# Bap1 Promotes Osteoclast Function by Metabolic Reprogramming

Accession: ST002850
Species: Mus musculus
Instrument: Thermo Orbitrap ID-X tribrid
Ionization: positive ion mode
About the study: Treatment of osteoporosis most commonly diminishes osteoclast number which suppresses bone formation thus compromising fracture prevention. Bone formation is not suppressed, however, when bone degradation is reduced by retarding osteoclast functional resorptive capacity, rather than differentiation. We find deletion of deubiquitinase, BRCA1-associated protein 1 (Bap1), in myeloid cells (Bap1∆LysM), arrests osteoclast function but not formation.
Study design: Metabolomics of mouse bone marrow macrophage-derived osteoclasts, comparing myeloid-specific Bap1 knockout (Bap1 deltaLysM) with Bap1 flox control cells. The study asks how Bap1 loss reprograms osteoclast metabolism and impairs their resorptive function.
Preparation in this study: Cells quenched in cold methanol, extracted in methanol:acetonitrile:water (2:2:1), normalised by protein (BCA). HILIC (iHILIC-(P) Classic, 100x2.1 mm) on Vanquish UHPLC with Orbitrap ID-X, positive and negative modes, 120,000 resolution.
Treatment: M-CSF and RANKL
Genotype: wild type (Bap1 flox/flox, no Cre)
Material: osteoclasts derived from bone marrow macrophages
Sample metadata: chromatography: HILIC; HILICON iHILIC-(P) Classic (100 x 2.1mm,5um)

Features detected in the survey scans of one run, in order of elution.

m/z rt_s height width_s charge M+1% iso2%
423.233 438 3.6e4 9 - - -
351.711 438 3.1e4 11 - - -
296.098 438 2.0e4 11 - - -
577.025 438 2.0e4 6 - - -
223.075 438 1.8e4 9 - - -
577.274 438 1.6e4 8 - - -
376.194 438 1.3e4 13 - - -
455.090 438 1.1e4 8 - - -
583.985 438 9.5e3 11 - - -
142.948 438 8.8e3 23 - - -
438.766 438 8.5e3 19 - - -
186.112 438 7.1e3 47 - - -
175.071 438 6.6e3 15 - - -
146.980 440 1.5e5 19 1 6 -
321.177 440 1.3e5 9 1 15 -
268.104 440 9.5e4 19 - - -
631.149 440 2.1e4 9 - - -
106.052 440 1.5e4 9 - - -
338.065 440 1.3e4 8 - - -
139.050 440 9.9e3 75 - - -
217.166 440 6.7e3 11 - - -
313.176 440 5.1e3 26 - - -
84.056 440 4.9e3 13 - - -
405.259 440 4.6e3 19 - - -
363.853 442 2.6e4 9 3 69 -
611.026 442 2.6e4 9 - - -
142.086 442 2.5e4 15 - - -
298.097 442 1.7e4 43 - - -
554.822 442 9.8e3 8 - - -
136.112 442 8.4e3 32 - - -
283.122 442 6.4e3 51 - - -
589.044 444 9.2e4 9 1 17 -
230.186 444 8.2e4 11 1 12 -
567.062 444 5.9e4 9 - - -
422.036 444 4.6e4 9 - - -
545.276 444 3.2e4 11 2 58 -
651.096 444 2.1e4 9 - - -
467.247 444 1.9e4 13 2 57 -
250.093 444 1.4e4 13 - - -
531.408 444 1.2e4 38 - - -
115.075 444 8.8e3 123 - - -
143.082 444 8.3e3 215 - - -
338.342 444 7.7e3 28 - - -
320.079 444 7.5e3 11 - - -
188.128 444 7.3e3 64 - - -
168.077 444 6.8e3 79 - - -
113.060 444 6.1e3 17 - - -
234.206 444 4.2e3 17 - - -
152.057 446 1.2e5 9 - - -
574.298 446 2.9e4 11 3 67 -
356.211 446 1.9e4 9 - - -
414.236 446 1.7e4 8 - - -
723.037 446 1.4e4 8 3 131 -
233.150 446 1.2e4 8 - - -
319.172 446 9.6e3 19 - - -
812.708 446 9.0e3 11 - - -
134.081 446 8.9e3 47 - - -
277.152 446 8.4e3 11 - - -
211.133 446 7.6e3 15 - - -
201.160 446 5.6e3 21 - - -
165.102 446 5.0e3 47 - - -
204.134 448 1.6e5 8 1 7 -
386.047 448 9.2e4 11 1 15 -
291.130 448 5.4e4 9 - - -
358.221 448 2.4e4 11 2 39 -
287.146 448 2.4e4 9 - - -
147.113 448 2.4e4 13 - - -
727.123 448 2.3e4 8 - - -
365.062 448 1.4e4 9 - - -
198.027 448 1.4e4 8 - - -
216.171 450 5.4e4 11 - - -
287.177 450 3.3e4 11 - - -
298.137 450 3.0e4 11 - - -
474.275 450 1.8e4 9 2 70 -
408.029 450 1.5e4 9 - - -
130.086 450 1.4e4 17 - - -
84.081 450 1.4e4 13 - - -
163.098 450 8.5e3 23 - - -
186.124 450 8.4e3 8 - - -
241.155 450 8.3e3 62 - - -
139.075 450 8.1e3 65 - - -
402.021 450 7.5e3 8 - - -
301.685 450 7.3e3 9 - - -
566.353 450 7.0e3 11 - - -
182.154 450 6.9e3 21 - - -
109.101 450 6.9e3 62 - - -
213.123 450 6.7e3 17 - - -
187.108 450 6.4e3 49 - - -
179.093 450 6.4e3 11 - - -
497.782 450 5.9e3 8 - - -
941.124 450 5.8e3 8 - - -
336.202 450 5.8e3 32 - - -
719.917 450 4.7e3 9 - - -
153.077 450 4.5e3 36 - - -
232.140 452 2.3e4 24 - - -
133.063 452 1.3e4 9 - - -
146.081 452 8.6e3 62 - - -
102.129 452 8.0e3 25 - - -
125.082 452 7.9e3 78 - - -
76.039 452 5.3e3 15 - - -
